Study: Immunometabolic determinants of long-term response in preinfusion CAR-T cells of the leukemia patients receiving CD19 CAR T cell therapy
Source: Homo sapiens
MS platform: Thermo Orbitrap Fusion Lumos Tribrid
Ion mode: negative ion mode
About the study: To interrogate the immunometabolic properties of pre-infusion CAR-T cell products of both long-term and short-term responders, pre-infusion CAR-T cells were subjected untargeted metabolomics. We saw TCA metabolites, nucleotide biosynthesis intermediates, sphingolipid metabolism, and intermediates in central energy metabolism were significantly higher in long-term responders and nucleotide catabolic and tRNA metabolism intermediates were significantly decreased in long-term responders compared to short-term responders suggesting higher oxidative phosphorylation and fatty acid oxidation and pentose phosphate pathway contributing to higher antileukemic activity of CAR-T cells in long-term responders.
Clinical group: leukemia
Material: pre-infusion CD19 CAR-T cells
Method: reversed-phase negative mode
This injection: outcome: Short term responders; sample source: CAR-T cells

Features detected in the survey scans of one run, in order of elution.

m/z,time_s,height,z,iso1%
421.053,252,8.4e4,-,-
594.163,252,8.3e4,-,-
148.049,252,8.0e4,-,-
319.014,252,7.5e4,-,-
613.148,252,7.4e4,1,29
618.139,252,7.1e4,1,49
202.102,252,6.8e4,-,-
392.114,252,6.8e4,-,-
567.204,252,5.3e4,-,-
482.046,252,5.2e4,-,-
233.063,252,1.3e5,-,-
295.033,252,1.1e5,-,-
202.473,252,8.5e4,3,47
173.046,252,7.8e4,-,-
202.045,252,5.4e4,-,-
178.292,252,5.3e4,-,-
126.905,253,2.8e5,-,-
127.015,253,1.4e5,-,-
300.977,253,8.5e4,-,-
143.035,253,6.5e4,-,-
309.010,253,5.3e4,-,-
309.998,253,3.0e5,-,-
122.025,253,1.3e5,-,-
313.006,253,7.4e4,-,-
356.004,253,6.9e4,-,-
116.035,253,6.7e4,-,-
378.993,254,5.7e4,-,-
189.149,257,1.3e5,-,-
218.103,257,1.1e5,-,-
135.902,257,9.6e4,-,-
129.937,257,8.1e4,1,11
146.924,257,5.2e4,-,-
227.894,258,1.1e5,-,-
336.859,259,5.6e4,-,-
420.841,260,7.6e4,-,-
258.916,260,5.1e4,-,-
202.058,261,9.3e4,-,-
160.842,261,5.1e4,-,-
215.869,261,3.9e5,-,-
225.897,261,3.5e5,-,-
205.839,261,2.4e5,-,-
207.836,261,2.4e5,-,-
197.809,261,1.3e5,-,-
195.812,261,1.1e5,-,-
197.904,261,7.9e4,-,-
199.806,261,5.9e4,-,-
252.916,261,5.5e4,-,-
217.866,262,2.5e5,-,-
125.873,262,1.5e5,-,-
129.937,262,8.3e4,-,-
209.834,262,6.9e4,-,-
261.851,262,5.2e4,-,-
202.099,263,8.2e4,-,-
146.939,263,3.8e5,-,-
174.956,263,2.6e5,-,-
146.966,263,1.2e5,-,-
127.870,263,9.8e4,-,-
157.863,263,9.6e4,-,-
159.860,263,6.3e4,-,-
158.979,263,5.4e4,-,-
117.929,264,1.7e5,-,-
307.856,264,1.4e5,-,-
239.903,264,8.4e4,-,-
719.762,264,8.2e4,2,58
102.949,264,7.4e4,-,-
233.931,264,1.0e5,-,-
192.929,264,6.1e4,-,-
161.046,266,1.8e5,-,-
199.008,266,1.1e5,-,-
352.854,267,1.4e5,-,-
198.938,267,8.5e4,-,-
111.020,268,1.2e5,-,-
259.003,270,5.8e4,-,-
233.993,270,4.3e5,-,-
359.069,270,4.1e5,-,-
355.057,270,3.8e5,-,-
219.058,270,3.6e5,-,-
354.065,270,2.6e5,1,25
133.060,270,2.2e5,-,-
269.970,270,2.0e5,1,14
150.816,270,2.0e5,-,-
172.050,270,1.7e5,-,-
352.066,270,1.6e5,-,-
562.058,270,1.6e5,1,50
361.064,270,1.5e5,-,-
207.005,270,1.4e5,-,-
105.074,270,1.4e5,-,-
291.999,270,1.2e5,-,-
149.065,270,1.2e5,-,-
120.057,270,1.1e5,-,-
358.065,270,1.0e5,-,-
365.076,270,9.9e4,-,-
325.119,270,9.8e4,-,-
630.046,270,9.0e4,-,-
201.999,270,8.9e4,-,-
456.993,270,8.9e4,-,-
529.117,270,8.7e4,-,-
601.043,270,8.5e4,-,-
189.027,270,7.9e4,-,-
546.087,270,6.9e4,-,-
249.000,270,6.8e4,-,-
178.292,270,5.7e4,-,-
383.046,270,5.5e4,-,-
575.092,270,5.4e4,-,-
202.093,271,4.1e5,-,-
552.103,271,3.6e5,1,29
369.095,271,2.1e5,-,-
202.102,271,1.2e5,-,-
202.106,271,1.1e5,-,-
151.327,271,9.8e4,-,-
202.476,271,8.8e4,-,-
201.352,271,8.4e4,-,-
346.110,271,8.3e4,-,-
394.034,271,8.2e4,-,-
201.071,271,8.0e4,-,-
202.809,271,7.8e4,-,-
151.543,271,7.7e4,-,-
150.601,271,7.6e4,-,-
167.066,271,7.6e4,-,-
585.048,271,7.3e4,-,-
324.128,271,6.1e4,-,-
195.061,271,5.1e4,-,-
392.037,271,2.2e5,-,-
202.096,271,1.7e5,-,-
240.967,271,1.3e5,-,-
808.313,271,1.3e5,-,-
202.049,271,1.2e5,1,21
363.078,271,1.1e5,-,-
209.029,271,9.4e4,-,-
579.061,271,7.0e4,-,-
141.031,271,6.8e4,-,-
236.048,271,6.1e4,-,-
235.003,271,5.4e4,-,-
311.913,272,4.0e5,-,-
313.910,272,3.8e5,-,-
277.933,272,3.7e5,-,-
202.061,272,2.5e5,-,-
117.929,272,1.5e5,-,-
267.998,272,1.4e5,-,-
315.906,272,1.4e5,-,-
202.100,272,1.3e5,-,-
285.965,272,1.3e5,-,-
201.685,272,1.3e5,-,-
424.048,272,1.2e5,-,-
252.996,272,1.1e5,-,-
472.988,272,1.0e5,-,-
199.806,272,1.0e5,-,-
414.019,272,6.9e4,-,-
202.473,272,6.2e4,-,-
293.998,272,6.0e4,-,-
279.930,272,5.7e4,-,-
321.918,272,5.6e4,-,-
187.061,272,5.5e4,-,-
335.947,272,5.1e4,-,-
235.023,272,1.1e5,-,-
784.150,272,8.7e4,1,39
345.976,272,5.7e4,-,-
112.999,273,2.5e5,-,-
202.055,273,1.1e5,-,-
201.682,273,6.5e4,-,-
241.040,274,1.1e5,-,-
318.983,274,6.3e4,-,-
412.921,274,5.1e4,-,-
152.117,274,6.2e4,-,-
126.905,275,2.2e5,-,-
127.015,275,1.2e5,-,-
111.020,275,1.1e5,-,-
274.089,275,1.1e5,-,-
188.091,275,6.3e4,1,20
143.072,277,6.9e4,-,-
126.905,278,2.2e5,-,-
215.869,280,3.4e5,-,-
225.897,280,2.8e5,-,-
217.866,280,2.3e5,-,-
123.947,280,9.2e4,-,-
227.894,280,9.0e4,-,-
135.902,280,7.9e4,-,-
180.900,280,5.1e4,-,-
117.929,280,1.5e5,-,-
159.860,280,6.6e4,-,-
198.938,281,8.1e4,-,-
202.048,282,5.8e4,-,-
352.854,283,1.3e5,-,-
124.122,283,1.2e5,-,-
115.921,283,1.0e5,-,-
146.939,283,3.5e5,-,-
117.929,283,1.5e5,-,-
162.839,283,6.9e4,-,-
102.949,283,6.8e4,-,-
202.058,284,1.5e5,-,-
239.903,285,9.2e4,-,-
420.841,285,8.2e4,-,-
209.927,285,5.3e4,-,-
145.931,286,3.9e5,-,-
125.873,286,1.5e5,-,-
307.856,286,1.1e5,-,-
233.931,286,1.0e5,-,-
209.834,286,7.0e4,-,-
201.685,286,7.0e4,-,-
180.974,286,5.5e4,-,-
207.836,286,2.4e5,-,-
197.809,286,1.6e5,-,-
195.812,286,1.2e5,-,-
129.056,286,9.5e4,-,-
126.905,288,2.1e5,-,-
117.929,288,1.5e5,-,-
205.839,289,2.2e5,-,-
111.020,290,1.2e5,-,-
387.026,290,2.4e5,1,11
404.016,290,1.1e5,-,-
201.079,291,6.5e4,-,-
117.929,291,1.5e5,-,-
157.863,291,9.2e4,-,-
197.904,291,6.7e4,-,-
160.842,291,6.5e4,-,-
127.870,292,9.0e4,-,-
420.145,292,7.0e4,1,21
171.012,294,3.2e5,1,7
202.055,294,8.1e4,-,-
236.929,294,6.5e4,-,-
230.102,295,3.0e5,1,12
126.905,295,1.9e5,-,-
202.052,296,6.3e4,-,-
159.067,297,3.0e5,1,7
258.916,297,5.6e4,-,-
219.846,298,6.0e4,-,-
126.905,299,2.1e5,-,-
202.475,300,6.0e4,-,-
157.051,302,1.2e5,1,10
111.020,303,1.1e5,-,-
126.905,304,1.9e5,-,-
121.030,304,1.3e5,-,-
225.008,304,7.3e4,-,-
165.020,304,2.8e5,1,10
202.058,307,1.4e5,-,-
126.905,308,2.0e5,-,-
199.099,308,5.7e4,-,-
257.049,310,5.4e4,-,-
215.092,310,1.1e5,1,10
202.058,311,1.1e5,-,-
186.114,313,1.4e5,1,10
126.905,314,2.0e5,-,-
273.098,315,1.7e5,1,16
202.099,316,9.8e4,-,-
209.045,316,5.1e4,-,-
217.108,317,6.2e4,-,-
201.686,318,6.7e4,-,-
131.072,320,1.0e5,-,-
126.905,322,2.0e5,-,-
185.028,323,7.8e4,1,11
125.036,324,6.3e4,-,-
213.964,324,5.4e4,-,-
195.065,325,6.2e4,-,-
130.993,326,1.1e5,-,-
126.905,327,2.0e5,-,-
273.098,327,1.8e5,1,11
137.036,327,8.8e4,-,-
202.058,328,1.2e5,-,-
179.035,328,6.0e4,-,-
126.905,329,1.7e5,-,-
217.108,329,8.8e4,-,-
135.045,329,5.7e4,-,-
193.070,330,1.4e5,1,10
145.087,331,6.9e4,-,-
202.102,333,6.5e4,-,-
165.075,335,2.5e5,-,-
275.073,335,1.9e5,1,12
352.008,335,7.2e4,1,34
808.312,335,5.7e4,-,-
179.035,338,9.1e4,-,-
261.134,338,6.7e4,-,-
201.683,339,8.0e4,-,-
202.048,339,6.5e4,-,-
200.131,340,8.1e4,-,-
313.081,341,1.2e5,-,-
229.108,341,5.6e4,-,-
127.077,342,1.5e5,1,8
231.124,342,7.0e4,-,-
202.476,342,5.5e4,-,-
207.012,343,1.4e5,-,-
226.995,345,1.7e5,-,-
353.049,347,1.0e5,-,-
162.999,347,7.5e4,-,-
202.058,348,1.0e5,-,-
106.041,348,7.2e4,-,-
153.031,348,6.7e4,-,-
199.099,350,1.3e5,-,-
155.108,350,5.5e4,-,-
173.082,350,2.7e5,1,7
202.475,351,8.0e4,-,-
202.046,351,6.4e4,-,-
209.079,353,1.3e5,-,-
168.990,353,7.5e4,-,-
125.097,353,7.3e4,-,-
202.038,353,6.4e4,-,-
309.964,354,8.4e4,-,-
299.935,354,5.5e4,-,-
109.041,355,7.7e4,-,-
202.472,356,6.1e4,-,-
228.994,356,1.9e5,-,-
229.108,359,7.8e4,-,-
202.055,360,1.2e5,-,-
221.082,361,1.1e5,-,-
193.051,361,5.8e4,-,-
202.050,362,8.6e4,-,-
202.090,363,2.5e5,-,-
223.028,363,1.1e5,-,-
165.031,363,6.4e4,-,-
171.103,363,5.1e4,-,-
227.093,364,3.9e5,1,11
139.113,364,5.4e4,-,-
214.145,365,1.6e5,-,-
243.124,366,6.5e4,-,-
174.999,366,5.6e4,-,-
245.140,366,6.5e4,-,-
202.044,367,6.6e4,-,-
182.010,367,5.7e4,-,-
145.087,371,1.4e5,-,-
202.473,375,7.7e4,-,-
202.090,376,3.0e5,-,-
315.145,377,7.7e4,-,-
174.956,377,3.3e5,-,-
223.029,377,1.5e5,-,-
137.025,377,1.1e5,1,14
196.026,377,5.3e4,-,-
180.990,378,2.4e5,-,-
202.475,378,8.3e4,-,-
202.061,379,2.6e5,-,-
371.031,379,5.1e4,-,-
223.095,380,6.2e4,-,-
185.082,380,7.7e4,-,-
206.988,381,1.1e5,-,-
202.044,381,6.1e4,-,-
201.685,382,9.6e4,-,-
259.001,383,3.1e5,1,7
244.986,383,1.5e5,-,-
514.285,384,8.6e4,1,38
196.986,384,5.8e4,-,-
202.058,384,1.7e5,-,-
202.103,385,1.0e5,-,-
350.013,385,6.3e4,-,-
202.111,385,5.5e4,-,-
168.031,385,6.8e4,-,-
159.103,385,6.1e4,-,-
193.010,385,5.4e4,-,-
371.114,388,2.1e5,1,25
211.000,389,1.9e5,-,-
299.027,389,9.8e4,-,-
259.155,389,6.8e4,-,-
202.038,389,6.4e4,-,-
228.161,389,2.6e5,1,11
257.140,389,5.5e4,-,-
201.683,390,8.2e4,-,-
367.138,390,9.9e4,-,-
808.312,390,6.0e4,-,-
173.003,391,5.9e4,-,-
273.017,394,2.1e5,-,-
207.066,396,6.0e4,-,-
192.990,397,2.9e5,1,7
223.020,397,8.3e4,-,-
201.682,397,8.1e4,-,-
201.000,397,7.2e4,-,-
129.976,398,6.7e4,-,-
164.997,399,1.1e5,-,-
207.005,399,7.5e4,-,-
142.993,402,6.7e4,-,-
202.038,403,6.3e4,-,-
173.119,403,9.5e4,-,-
208.984,404,1.8e5,-,-
237.111,404,5.8e4,-,-
152.036,405,2.8e5,-,-
202.061,405,2.4e5,-,-
167.108,406,8.9e4,-,-
202.476,406,8.7e4,-,-
202.049,406,8.0e4,-,-
211.098,406,7.7e4,-,-
183.005,406,6.2e4,-,-
159.103,407,1.0e5,-,-
158.979,408,7.6e4,-,-
176.998,408,2.0e5,-,-
202.052,408,1.2e5,-,-
236.097,409,8.2e4,-,-
216.993,410,8.4e4,-,-
273.171,410,7.0e4,-,-
185.119,410,5.1e4,-,-
357.062,411,7.2e4,-,-
213.015,411,1.6e5,-,-
250.995,412,1.7e5,-,-
152.997,413,2.7e5,-,-
305.023,413,2.0e5,-,-
315.028,413,9.1e4,-,-
132.991,413,8.1e4,-,-
294.066,413,7.5e4,-,-
201.999,413,5.8e4,-,-
310.164,413,5.3e4,-,-
202.055,414,1.7e5,-,-
146.966,416,2.5e5,-,-
202.472,416,1.1e5,-,-
224.979,416,5.8e4,-,-
205.009,418,1.8e5,-,-
